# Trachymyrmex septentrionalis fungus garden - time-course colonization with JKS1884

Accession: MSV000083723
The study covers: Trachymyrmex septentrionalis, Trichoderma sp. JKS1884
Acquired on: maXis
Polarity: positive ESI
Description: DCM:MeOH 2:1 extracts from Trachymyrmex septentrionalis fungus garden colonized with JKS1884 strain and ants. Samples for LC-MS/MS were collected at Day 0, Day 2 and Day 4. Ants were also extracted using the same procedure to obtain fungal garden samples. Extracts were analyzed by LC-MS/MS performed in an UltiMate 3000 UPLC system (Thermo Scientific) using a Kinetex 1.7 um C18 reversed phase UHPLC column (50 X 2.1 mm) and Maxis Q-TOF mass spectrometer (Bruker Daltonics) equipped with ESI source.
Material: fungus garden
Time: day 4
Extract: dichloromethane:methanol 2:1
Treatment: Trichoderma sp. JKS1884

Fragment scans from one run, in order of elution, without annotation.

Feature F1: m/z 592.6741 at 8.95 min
strong (50-100%): m/z 592.6737
medium (10-50%): m/z 463.3379
weak (0-10%): m/z 161.1386 245.2236 284.3299 293.1343 299.2599 340.3886 351.2470 356.3998 464.3436 465.3429 466.3409 503.3697 573.4437 574.4573 589.4354 590.6514

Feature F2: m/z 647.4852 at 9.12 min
strong (50-100%): m/z 559.3943
medium (10-50%): m/z 177.0898 193.1217 198.0507 211.0598 247.1310 286.1429 303.1574 313.2725 317.2094 335.2173 378.2254 391.2476 407.2737 518.3891 560.3997 629.4724 647.4857

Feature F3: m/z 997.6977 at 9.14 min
strong (50-100%): m/z 335.2201 739.4764 821.5218 891.6007 909.6019 910.6068 997.6959
medium (10-50%): m/z 181.0485 247.1319 317.2084 485.2863 557.3502 597.3744 627.3873 645.3958 667.4518 669.3921 685.4438

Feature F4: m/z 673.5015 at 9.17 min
strong (50-100%): m/z 585.4087
medium (10-50%): m/z 163.1531 198.0503 209.1154 223.1300 261.2206 317.2360 335.2126 391.2432 420.2819 433.2912 489.3481 543.3604 544.4080 545.4105 586.4141 655.4919 673.4988

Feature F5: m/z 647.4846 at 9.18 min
strong (50-100%): m/z 519.3655
medium (10-50%): m/z 190.1251 263.1278 286.1428 304.1560 520.3688
weak (0-10%): m/z 207.1005 245.1178 313.2718 322.1662 350.1600 378.2249 406.2243 407.2742 434.2911 521.3710 559.3945 647.4790

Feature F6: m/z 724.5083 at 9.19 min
strong (50-100%): m/z 206.1920 337.2698 549.3127 605.3738 661.4420 662.4373 679.4496
medium (10-50%): m/z 234.2204 339.2865 493.2503 511.2585 550.3118 551.3255 567.3239 606.3803 607.3848 623.3827 680.4540

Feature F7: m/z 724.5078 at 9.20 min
strong (50-100%): m/z 206.1894 337.2742 495.2662 567.3170 605.3741 623.3816 661.4312 679.4460
medium (10-50%): m/z 228.0896 439.1982 511.2626 549.3082 550.3143 551.3232 606.3840 624.3823 662.4462 680.4491

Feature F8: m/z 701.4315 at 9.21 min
strong (50-100%): m/z 184.0743 701.4302
medium (10-50%): m/z 161.1371
weak (0-10%): m/z 131.0911 157.1061 164.1220 211.1502 251.1893 269.1728 306.2009 329.2511 356.0616 359.0254 401.2711 527.3694 529.1716 593.3670 699.4941

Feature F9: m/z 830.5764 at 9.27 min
strong (50-100%): m/z 830.5759
medium (10-50%): m/z 306.1730 334.1674 770.5492
weak (0-10%): m/z 184.0761 242.1550 270.1458 288.1569 307.1738 316.1489 332.1480 335.1664 352.1757 659.4345 710.5248 771.5558 772.5659 828.5595

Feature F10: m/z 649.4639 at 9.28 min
strong (50-100%): m/z 649.4625
medium (10-50%): m/z 213.0777 286.1459 535.3188 537.3340 647.4508
weak (0-10%): m/z 193.0530 211.0620 214.0777 240.1393 304.1566 365.2002 378.2288 425.2159 477.3135 519.3729 538.3422 589.4492

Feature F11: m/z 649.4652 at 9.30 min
strong (50-100%): m/z 649.4641
medium (10-50%): m/z 213.0773 535.3206 537.3413 589.4421 647.4473
weak (0-10%): m/z 195.0676 214.0802 231.0889 286.1429 294.1253 304.1540 305.1700 365.1909 423.1966 425.2117 477.3138 536.3243

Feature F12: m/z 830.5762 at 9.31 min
strong (50-100%): m/z 830.5782
medium (10-50%): m/z 288.1578 334.1659
weak (0-10%): m/z 184.0747 272.1143 277.1067 306.1718 316.1498 332.1485 335.1636 352.1782 658.4351 711.5576 718.4472 770.5566 771.5548 774.5706 828.5568

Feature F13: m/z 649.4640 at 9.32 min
strong (50-100%): m/z 213.0768 647.4464 649.4637
medium (10-50%): m/z 477.3161 535.3231 589.4435 590.4460
weak (0-10%): m/z 149.0623 177.0571 195.0701 214.0815 231.0876 305.1732 311.0752 423.2033 536.3218 537.3387 538.3380

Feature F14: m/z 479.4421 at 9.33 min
strong (50-100%): m/z 479.4427
medium (10-50%): m/z 119.0902 227.2200 328.3511
weak (0-10%): m/z 111.0834 135.1198 136.1195 194.1498 197.1201 199.1855 228.2300 228.2649 256.3000 268.1552 338.3828 339.2853 363.1636 476.8837

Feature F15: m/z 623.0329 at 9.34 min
strong (50-100%): m/z 540.0062 623.0327
medium (10-50%): m/z 393.9687 413.9763 415.9712 455.9874 475.9931 477.9880 541.0067 558.0174
weak (0-10%): m/z 287.9494 289.9426 331.9525 351.9604 353.9564 373.9668 559.0249 620.7062

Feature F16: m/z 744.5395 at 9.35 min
strong (50-100%): m/z 744.5380
medium (10-50%): m/z 184.0755 308.1495 572.3935 603.5445 684.5186
weak (0-10%): m/z 244.1368 262.1415 264.2691 290.1413 305.1730 460.2698 605.5516 632.4192 633.4240 685.5229 686.5279 742.5189

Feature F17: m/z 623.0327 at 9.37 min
strong (50-100%): m/z 540.0058 623.0324
medium (10-50%): m/z 331.9535 351.9575 393.9713 413.9753 415.9713 455.9888 475.9936 477.9883 541.0109 558.0177 620.7031
weak (0-10%): m/z 289.9431 395.9643 457.9808 478.9902 559.0196

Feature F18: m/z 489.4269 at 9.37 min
strong (50-100%): m/z 487.4095 489.4264
medium (10-50%): m/z 487.3611
weak (0-10%): m/z 109.1060 135.0851 170.0575 298.2927 300.3204 324.3265 471.4228

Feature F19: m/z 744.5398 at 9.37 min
strong (50-100%): m/z 744.5408
medium (10-50%): m/z 184.0753 251.0915 308.1487 632.4130 684.5193 742.5209
weak (0-10%): m/z 244.1321 262.1448 264.2690 269.1047 290.1362 306.1295 572.3936 603.5326 604.5359 605.5490 685.5220

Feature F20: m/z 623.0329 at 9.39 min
strong (50-100%): m/z 540.0063 623.0330
medium (10-50%): m/z 331.9526 393.9709 413.9760 415.9728 455.9867 475.9939 477.9879 558.0154 620.7087
weak (0-10%): m/z 287.9482 289.9430 329.9597 351.9604 353.9554 457.9915 541.0015

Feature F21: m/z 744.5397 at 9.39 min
strong (50-100%): m/z 744.5389
medium (10-50%): m/z 184.0770 308.1460 572.3938 684.5174 742.5265
weak (0-10%): m/z 251.0887 262.1441 264.2651 280.1524 309.1508 400.2409 601.5125 603.5354 605.5489 632.4191 633.4214 685.5191

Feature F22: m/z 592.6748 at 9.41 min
strong (50-100%): m/z 592.6733
medium (10-50%): m/z 310.3086
weak (0-10%): m/z 127.1157 264.2683 282.2815 284.3341 309.3253 311.3117 319.2076 327.3359 328.3409 340.3910 341.3591 348.2835 356.3877 357.4022 536.6178 590.6596

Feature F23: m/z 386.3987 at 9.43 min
strong (50-100%): m/z 282.3146 284.3309 300.3257
medium (10-50%): m/z 283.3199 285.3337 301.3251 338.3733 368.3845
weak (0-10%): m/z 100.1216 268.3014 286.3468 302.3275 324.3518 343.1329 368.3424 369.3892 384.4199 386.3968

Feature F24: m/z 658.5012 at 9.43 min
strong (50-100%): m/z 658.5011
medium (10-50%): m/z 546.3754 547.3801 656.4835
weak (0-10%): m/z 124.0930 225.0774 227.1010 320.1066 370.2371 416.2420 432.2365 433.2364 434.2503 435.2508 544.3613 545.3528 546.3028 548.3874

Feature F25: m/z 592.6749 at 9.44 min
strong (50-100%): m/z 592.6733
medium (10-50%): m/z 310.3102
weak (0-10%): m/z 284.3251 300.3246 309.3278 311.3148 312.3149 313.2714 327.3354 328.3327 337.2756 338.3483 340.3882 349.2820 354.3329 356.3866 575.5057 590.6575

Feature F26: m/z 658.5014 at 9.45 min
strong (50-100%): m/z 658.5032
medium (10-50%): m/z 434.2523 546.3762 547.3809
weak (0-10%): m/z 195.0696 264.1227 265.1320 305.1213 322.1307 323.1231 416.2375 417.2428 432.2364 435.2498 544.3585 545.3654 548.3796 656.4844

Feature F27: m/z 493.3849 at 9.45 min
strong (50-100%): m/z 381.2606 493.3853
medium (10-50%): m/z 269.1369 300.3257 382.2617
weak (0-10%): m/z 119.0937 223.1298 268.2702 270.1400 270.3153 282.3146 295.3016 296.3303 308.8219 336.7938 354.8087 383.2683 491.4041

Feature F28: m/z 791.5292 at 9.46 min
strong (50-100%): m/z 791.5305
medium (10-50%): m/z 184.0768 511.2854 535.2894
weak (0-10%): m/z 137.1009 185.0757 338.2715 391.2122 483.2955 507.2898 512.2957 536.2986 537.2960 615.4467 615.4961 615.5231 703.5188 704.5037

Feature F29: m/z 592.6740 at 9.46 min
strong (50-100%): m/z 592.6738
medium (10-50%): m/z 310.3090
weak (0-10%): m/z 105.0797 282.2749 284.3328 309.3225 311.3113 312.3071 313.2725 324.3394 327.3345 328.3331 338.3314 340.3875 356.3854 357.4020 536.6125 590.6619

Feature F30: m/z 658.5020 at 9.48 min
strong (50-100%): m/z 658.5019
medium (10-50%): m/z 434.2485 546.3782 547.3809 656.4850
weak (0-10%): m/z 157.1244 204.0527 225.0725 227.0819 243.0920 251.2377 267.0805 322.1228 432.2364 506.4012 544.3648 548.3812 656.4360

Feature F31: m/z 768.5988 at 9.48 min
strong (50-100%): m/z 236.1506 474.3780 734.5921 750.5883
medium (10-50%): m/z 184.0744 228.0877 456.3635 475.3812 494.3496 512.3537 680.5071 735.5987 751.5945 752.6005
weak (0-10%): m/z 144.1050 528.3900 627.5342 732.5767

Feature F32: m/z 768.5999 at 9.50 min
strong (50-100%): m/z 236.1500 474.3778 734.5928
medium (10-50%): m/z 184.0766 456.3684 475.3796 494.3466 512.3514 680.5090 732.5736 735.5989 750.5906 751.5898
weak (0-10%): m/z 164.0129 237.1524 513.3535 627.5338 768.6014

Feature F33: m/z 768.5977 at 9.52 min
strong (50-100%): m/z 236.1485 474.3773 750.5870
medium (10-50%): m/z 144.1041 184.0761 262.2545 456.3682 475.3793 494.3470 512.3545 528.3858 680.5013 734.5933 735.6002 736.5987 751.5887
weak (0-10%): m/z 496.3566 732.5732

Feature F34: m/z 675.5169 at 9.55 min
strong (50-100%): m/z 177.0909
medium (10-50%): m/z 193.1212 265.1806 337.2351
weak (0-10%): m/z 178.0943 194.1240 223.1324 249.1424 266.1831 338.2374 353.2679 435.3026 497.3792 498.3819 546.4229 587.4280 588.4223 675.5134

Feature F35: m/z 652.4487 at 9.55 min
strong (50-100%): m/z 495.2629 551.3256
medium (10-50%): m/z 383.1386 439.1996 440.2072 496.2675 552.3293 607.3950 608.3936
weak (0-10%): m/z 163.1505 181.1614 363.1752 384.1358 440.1685 495.1881 497.2743 553.3375 649.7377

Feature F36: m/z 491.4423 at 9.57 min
strong (50-100%): m/z 491.4417
medium (10-50%): m/z 489.4305
weak (0-10%): m/z 109.1081 111.0856 112.0880 149.1345 194.1134 196.1299 211.2020 265.1458 282.3300 284.3084 291.1602 355.4055 450.3780 487.8110 489.3094

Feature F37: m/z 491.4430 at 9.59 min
strong (50-100%): m/z 491.4397
medium (10-50%): m/z 489.4205
weak (0-10%): m/z 137.0561 154.1253 163.1556 218.0810 219.1734 233.1554 265.2032 318.7949 323.3346 336.8002 341.8294 381.7928 444.2627 473.4390 489.3777

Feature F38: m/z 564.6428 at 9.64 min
strong (50-100%): m/z 564.6398
weak (0-10%): m/z 97.1084 107.0504 192.0669 266.2845 281.2946 282.2800 283.2782 284.2984 284.3358 286.2839 298.3126 299.3122 299.3569 309.2963 310.3048 312.3596 340.4010

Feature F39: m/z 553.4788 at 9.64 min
strong (50-100%): m/z 553.4775
medium (10-50%): m/z 550.5869 551.5977
weak (0-10%): m/z 172.1264 173.0996 215.1440 230.1396 267.2710 296.3351 298.3466 385.2883 550.6426

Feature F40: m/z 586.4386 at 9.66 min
strong (50-100%): m/z 474.3125
medium (10-50%): m/z 362.1892 418.2496 419.2542 475.3159 530.3753 531.3787
weak (0-10%): m/z 282.1651 306.1254 324.2036 342.2168 363.1935 420.2543 474.2417 475.9881 476.3207 558.0178 586.4415

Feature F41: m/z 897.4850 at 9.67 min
strong (50-100%): m/z 563.2271
medium (10-50%): m/z 107.0565 163.1144 205.1247 219.1736 415.1768 471.2389 564.2348 565.2360 619.2906 620.2882 675.3530 676.3652
weak (0-10%): m/z 149.0649 159.0863 207.1145 513.2536 677.3586

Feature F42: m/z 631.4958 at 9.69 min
strong (50-100%): m/z 474.3109 530.3749
medium (10-50%): m/z 418.2487 475.3156 531.3795 586.4381 587.4398
weak (0-10%): m/z 306.1262 324.2097 354.4094 362.1833 363.1942 419.2500 420.2540 476.3202 532.3850 588.4446 629.5428

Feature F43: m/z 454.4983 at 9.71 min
strong (50-100%): m/z 300.3248
medium (10-50%): m/z 301.3307 452.5151
weak (0-10%): m/z 140.1495 142.0982 209.1309 256.2946 282.3141 283.3137 284.3294 285.3423 302.3368 338.3741 355.1473 357.4036 400.4206 436.4489 438.6802

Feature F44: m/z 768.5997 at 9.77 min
strong (50-100%): m/z 236.1493 474.3786 734.5942 750.5863
medium (10-50%): m/z 144.1059 456.3661 475.3816 494.3478 496.3638 512.3568 680.5068 735.5952 751.5901
weak (0-10%): m/z 184.0746 513.3580 528.3898 639.4987 752.5890

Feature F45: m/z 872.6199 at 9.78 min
strong (50-100%): m/z 872.6221
medium (10-50%): m/z 533.2502 593.2698 594.2722 812.6037 813.5989
weak (0-10%): m/z 296.1918 318.1661 323.1166 362.1553 378.1499 380.1692 381.2500 534.2529 592.2666 701.4673 760.5050 870.6071

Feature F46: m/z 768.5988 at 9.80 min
strong (50-100%): m/z 236.1501 474.3784 734.5949 750.5871
medium (10-50%): m/z 184.0772 456.3671 475.3816 494.3477 512.3575 639.5053 680.5088 735.5985 751.5915 752.5909
weak (0-10%): m/z 144.1061 496.3575 528.3937 736.5948

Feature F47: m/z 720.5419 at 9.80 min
strong (50-100%): m/z 720.5396
medium (10-50%): m/z 324.1458 436.2681 495.2563 496.2896 497.2948 511.2587 608.4178 609.4203 623.3839
weak (0-10%): m/z 216.1444 260.1278 278.1374 288.1243 372.2403 390.2642 392.2728 567.3191

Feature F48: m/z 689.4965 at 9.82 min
strong (50-100%): m/z 689.4966
medium (10-50%): m/z 465.2422 577.3740 578.3775 686.4387
weak (0-10%): m/z 215.0544 227.0957 335.1132 353.1195 391.1611 433.2973 447.2054 466.2380 577.2470 579.3762 580.3796 685.4223 687.4437

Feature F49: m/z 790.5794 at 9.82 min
strong (50-100%): m/z 184.0731 790.5823
medium (10-50%): m/z 341.1428 376.1750 478.3446 506.3128 574.4235 575.3837 615.4274 678.4621 685.4865 702.4944 703.5081 704.5116 786.5959 787.5841 788.5728 788.6110

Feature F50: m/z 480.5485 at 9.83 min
strong (50-100%): m/z 480.5485
medium (10-50%): m/z 328.3576
weak (0-10%): m/z 101.0756 107.0868 124.1116 256.3011 282.2232 284.3340 292.1497 310.3450 329.3276 329.3680 338.3803 347.2184 352.3792 356.3910 368.4237 464.5207

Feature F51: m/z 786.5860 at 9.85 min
strong (50-100%): m/z 184.0744 786.5819
medium (10-50%): m/z 674.4601 784.5712
weak (0-10%): m/z 121.1093 125.0845 185.0812 348.1789 376.1698 478.3464 562.3314 574.4131 599.4286 615.4129 672.4399 675.4695 677.4241 702.4985

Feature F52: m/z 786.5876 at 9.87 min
strong (50-100%): m/z 184.0758 786.5891
medium (10-50%): m/z 674.4635 784.5721
weak (0-10%): m/z 107.0939 123.1002 235.1228 352.2184 478.3472 511.3535 562.3307 568.4360 603.5433 672.4476 677.4150 702.4869 703.5072 784.4943

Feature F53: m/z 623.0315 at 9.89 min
strong (50-100%): m/z 540.0042 623.0333
medium (10-50%): m/z 331.9557 393.9667 413.9805 415.9719 455.9862 475.9894 477.9879 541.0103 558.0184 620.7112
weak (0-10%): m/z 269.9375 289.9483 290.9251 300.3265 333.9415 351.9626

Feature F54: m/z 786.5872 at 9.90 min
strong (50-100%): m/z 184.0748 786.5858
medium (10-50%): m/z 674.4631 784.5735
weak (0-10%): m/z 124.0911 151.1510 185.0783 352.2159 439.2061 495.2702 511.3539 568.4248 615.4276 643.4014 672.4483 675.4570 702.5011 703.5031

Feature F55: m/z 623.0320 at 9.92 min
strong (50-100%): m/z 540.0064 623.0333
medium (10-50%): m/z 300.3241 331.9541 351.9568 393.9693 413.9755 415.9698 455.9879 475.9917 477.9868 541.0046 558.0134 620.7058
weak (0-10%): m/z 287.9447 289.9405 290.9272 411.9798

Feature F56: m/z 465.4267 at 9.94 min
strong (50-100%): m/z 465.4273
weak (0-10%): m/z 133.9798 156.1784 212.2339 214.1252 276.9828 287.1498 296.3437 312.7503 338.3720 339.3745 356.3986 402.2157 450.5065 463.2614

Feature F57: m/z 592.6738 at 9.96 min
strong (50-100%): m/z 592.6734
weak (0-10%): m/z 200.1533 234.1890 272.3000 273.2928 282.3124 284.3302 310.3174 327.3329 340.3976 356.3874 357.3860 521.3921 536.6050 562.5871 577.5980 589.4647 590.6578

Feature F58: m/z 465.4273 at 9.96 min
strong (50-100%): m/z 465.4252
weak (0-10%): m/z 109.1032 156.1711 189.1583 214.2303 268.3038 296.3239 340.3930 355.4176 356.3520 417.2050 449.2428 463.3935

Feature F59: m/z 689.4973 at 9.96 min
strong (50-100%): m/z 689.4925
medium (10-50%): m/z 465.2429 577.3726 578.3769 686.4372 687.4565
weak (0-10%): m/z 151.0755 195.0694 241.0703 324.2546 348.1817 353.1159 467.2556 533.3959 535.2905 579.3881 580.3729 591.3765

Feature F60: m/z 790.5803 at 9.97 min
strong (50-100%): m/z 790.5847
medium (10-50%): m/z 184.0752 282.1342 478.3357 615.4155 662.4828 702.4907 787.5925
weak (0-10%): m/z 341.1508 354.1545 366.2308 391.2807 479.3589 575.3803 685.4739 703.5303 704.5213 786.5858

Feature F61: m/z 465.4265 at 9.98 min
strong (50-100%): m/z 465.4233
weak (0-10%): m/z 119.0793 123.1275 156.1773 158.2010 216.1279 216.2392 230.1205 282.3181 284.3147 296.3296 327.1124 341.2764 366.4174 463.2951

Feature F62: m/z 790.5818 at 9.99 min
strong (50-100%): m/z 184.0749 790.5800
medium (10-50%): m/z 185.0879 236.1471 282.1317 341.1401 366.2379 478.3529 550.3669 615.4213 616.4245 661.4825 678.4524 686.5082 702.4907 703.4974 704.5166 788.5289

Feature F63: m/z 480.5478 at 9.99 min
strong (50-100%): m/z 480.5477
medium (10-50%): m/z 328.3536
weak (0-10%): m/z 112.1275 123.1189 136.0813 162.9181 211.1389 228.2656 282.2772 282.3266 310.3456 312.3600 327.2280 338.3836 339.3770 356.3867 361.3454 478.5482

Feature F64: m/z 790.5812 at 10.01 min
strong (50-100%): m/z 184.0782 790.5810
medium (10-50%): m/z 296.1480 354.1492 396.1941 425.2338 478.3460 549.3850 550.3615 575.4019 592.4114 661.4818 662.4750 685.4935 702.4927 703.5048 704.5118 788.5046

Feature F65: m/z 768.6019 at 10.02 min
strong (50-100%): m/z 236.1509 474.3782 734.5963 750.5922
medium (10-50%): m/z 184.0750 456.3688 475.3835 512.3584 640.4834 680.5060 735.6012 751.5959
weak (0-10%): m/z 144.1068 162.1162 496.3630 513.3599 736.6027 752.5891

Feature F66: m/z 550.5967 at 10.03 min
strong (50-100%): m/z 296.3339 548.6117
medium (10-50%): m/z 109.1049 267.2668 268.2732 268.3000 281.3050 282.3187 284.3329 285.3342 297.3386 298.3169 298.3429 300.3260 534.5932
weak (0-10%): m/z 97.1048 137.0599 163.0724

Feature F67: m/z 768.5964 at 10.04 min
strong (50-100%): m/z 236.1500 474.3787 734.5969 750.5889
medium (10-50%): m/z 456.3682 475.3817 512.3566 640.4802 735.6006 751.5948
weak (0-10%): m/z 144.1059 184.0763 494.3447 528.3895 639.5101 680.5172 736.6042 752.6013

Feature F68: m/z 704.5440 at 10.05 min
strong (50-100%): m/z 286.1428 304.1535 322.1667 350.1610 434.2888 639.4986
medium (10-50%): m/z 184.0769 188.1099 190.1251 245.1193 276.1601 287.1515 305.1551 323.1697 351.1613 435.2935 462.2848 704.5400

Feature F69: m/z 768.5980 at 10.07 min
strong (50-100%): m/z 236.1494 474.3787 734.5959 750.5891
medium (10-50%): m/z 144.1042 184.0744 456.3686 475.3814 476.3840 496.3607 512.3611 640.4803 735.6002 751.5911
weak (0-10%): m/z 457.3673 528.3891 641.4789 752.5986

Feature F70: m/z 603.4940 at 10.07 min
strong (50-100%): m/z 603.4964
weak (0-10%): m/z 135.0852 163.0797 217.1961 241.1080 263.0944 270.3325 308.2635 323.3296 326.3740 340.3927 352.1202 435.3132 436.3038 463.0354 584.5178 600.6455 601.5668

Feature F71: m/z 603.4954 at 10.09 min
strong (50-100%): m/z 603.4948
weak (0-10%): m/z 113.0625 119.0900 140.1472 149.1367 207.0941 301.0916 310.2931 317.2156 323.3348 385.2013 406.4136 435.3264 457.4036 543.2761 601.4347 601.4686 601.5516

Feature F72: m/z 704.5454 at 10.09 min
strong (50-100%): m/z 286.1443 304.1533 322.1654 350.1587
medium (10-50%): m/z 190.1255 245.1170 276.1595 287.1496 305.1576 323.1669 434.2909 462.2857 463.2859 546.4168
weak (0-10%): m/z 188.1094 191.1272 351.1636 435.2925

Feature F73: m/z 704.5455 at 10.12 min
strong (50-100%): m/z 286.1440 304.1519 322.1647 350.1595
medium (10-50%): m/z 184.0751 190.1264 191.1255 245.1166 263.1254 287.1479 305.1566 323.1669 434.2867 435.2915 462.2835 463.2847 551.3354 704.5409

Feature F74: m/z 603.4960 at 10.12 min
strong (50-100%): m/z 603.4935
medium (10-50%): m/z 601.4786
weak (0-10%): m/z 116.0821 147.1222 174.1125 175.1584 208.0723 215.1270 223.1534 233.0783 243.1649 253.0399 265.2480 267.2780 323.3354 340.3945 543.4984 601.4283
